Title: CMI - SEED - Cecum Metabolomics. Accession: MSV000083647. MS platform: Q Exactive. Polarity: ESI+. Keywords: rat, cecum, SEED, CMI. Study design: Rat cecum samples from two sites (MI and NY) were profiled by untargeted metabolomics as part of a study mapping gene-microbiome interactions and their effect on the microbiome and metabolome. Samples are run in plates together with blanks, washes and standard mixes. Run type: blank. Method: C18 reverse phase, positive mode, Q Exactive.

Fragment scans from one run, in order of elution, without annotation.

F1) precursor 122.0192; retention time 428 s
62.9294/8; 78.9972/3; 79.0179/1; 84.9598/19; 95.0488/2; 97.0075/25; 99.0033/3; 104.0087/2; 120.0233/2; 122.0192/100

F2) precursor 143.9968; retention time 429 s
78.9972/5; 84.9598/100; 97.0075/15; 102.0132/5; 102.9481/4; 102.9703/18; 120.0236/44; 120.9807/4; 121.9660/13; 122.0192/47

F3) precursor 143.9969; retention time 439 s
78.9972/4; 84.9598/100; 97.0077/15; 102.0130/4; 102.9702/14; 120.0235/48; 121.9660/13; 122.0192/46

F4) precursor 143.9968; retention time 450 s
84.9598/100; 97.0075/15; 102.0131/6; 102.9702/16; 120.0236/50; 120.9808/5; 121.9662/11; 122.0192/44

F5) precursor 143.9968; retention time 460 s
78.9972/4; 84.9598/100; 97.0076/15; 102.0131/5; 102.9703/15; 120.0236/51; 120.9811/5; 121.9662/11; 122.0192/49

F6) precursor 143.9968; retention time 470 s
78.9973/4; 84.9598/100; 97.0077/13; 102.9702/14; 120.0236/45; 120.9809/4; 121.9663/10; 122.0192/45

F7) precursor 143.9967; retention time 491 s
78.9971/6; 84.9597/100; 97.0076/14; 102.0132/4; 102.9702/19; 120.0236/46; 120.9805/7; 121.9662/11; 122.0192/47

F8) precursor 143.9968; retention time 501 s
78.9972/6; 84.9598/100; 97.0075/15; 102.9702/18; 120.0235/51; 120.9808/6; 121.9663/12; 122.0192/46

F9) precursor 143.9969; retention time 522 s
78.9973/3; 84.9598/100; 97.0076/14; 102.0130/5; 102.9703/15; 120.0236/48; 120.9810/3; 121.9661/9; 122.0192/43

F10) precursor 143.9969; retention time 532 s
78.9971/6; 84.9599/100; 97.0076/15; 102.9702/17; 120.0237/54; 120.9809/7; 121.9661/11; 122.0193/46

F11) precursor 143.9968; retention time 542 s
78.9975/5; 84.9598/100; 97.0076/15; 102.0134/4; 102.9702/17; 120.0236/49; 120.9812/4; 121.9661/14; 122.0192/38

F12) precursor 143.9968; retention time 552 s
78.9973/4; 84.9597/100; 97.0076/16; 102.0128/8; 102.9702/19; 120.0236/53; 120.9808/5; 121.9662/11; 122.0192/49

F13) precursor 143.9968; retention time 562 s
84.9597/100; 97.0076/18; 102.0130/5; 102.9703/17; 120.0236/51; 120.9808/6; 121.9662/11; 122.0191/42

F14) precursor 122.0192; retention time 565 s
62.9293/4; 78.9972/2; 84.9599/26; 97.0077/27; 99.0028/2; 102.9701/4; 122.0192/100

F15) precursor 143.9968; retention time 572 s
78.9972/5; 84.9598/100; 97.0076/16; 102.0130/4; 102.9702/17; 120.0236/47; 120.9806/3; 121.9660/11; 122.0191/45

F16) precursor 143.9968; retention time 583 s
84.9597/100; 97.0076/19; 102.0132/5; 102.9702/18; 120.0235/56; 121.9662/13; 122.0191/49

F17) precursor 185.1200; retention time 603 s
79.0214/7; 84.9599/100; 93.0366/11; 98.9865/10; 102.9704/8; 110.0058/7; 160.0207/7; 163.1141/11; 170.0654/8

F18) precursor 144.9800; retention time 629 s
62.9295/21; 103.9557/13; 121.9662/100; 144.9822/5

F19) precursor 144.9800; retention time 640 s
62.9295/18; 103.9556/14; 121.9662/100; 144.9821/4

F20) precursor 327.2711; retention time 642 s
77.0059/17; 89.0710/4; 95.0159/100; 122.9815/3; 327.2706/41

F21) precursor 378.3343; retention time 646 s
57.0703/15; 156.1384/13; 297.8307/6; 378.3352/100

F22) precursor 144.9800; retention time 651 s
62.9295/21; 103.9555/12; 121.9661/100; 144.9821/5

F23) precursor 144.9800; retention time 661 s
62.9295/20; 103.9555/13; 121.9661/100; 144.9822/4

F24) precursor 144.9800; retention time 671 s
62.9295/21; 103.9557/14; 121.9662/100; 144.9822/4

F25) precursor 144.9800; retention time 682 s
62.9295/20; 103.9556/13; 121.9662/100; 144.9821/4

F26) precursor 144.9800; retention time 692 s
62.9295/20; 103.9555/13; 121.9662/100; 144.9821/5

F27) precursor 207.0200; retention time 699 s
115.9640/100; 133.9746/26; 165.9911/8; 184.0017/11

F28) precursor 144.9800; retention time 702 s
62.9295/20; 103.9557/12; 121.9661/100; 144.9822/6

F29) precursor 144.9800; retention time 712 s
62.9294/17; 103.9557/13; 121.9662/100; 144.9822/6
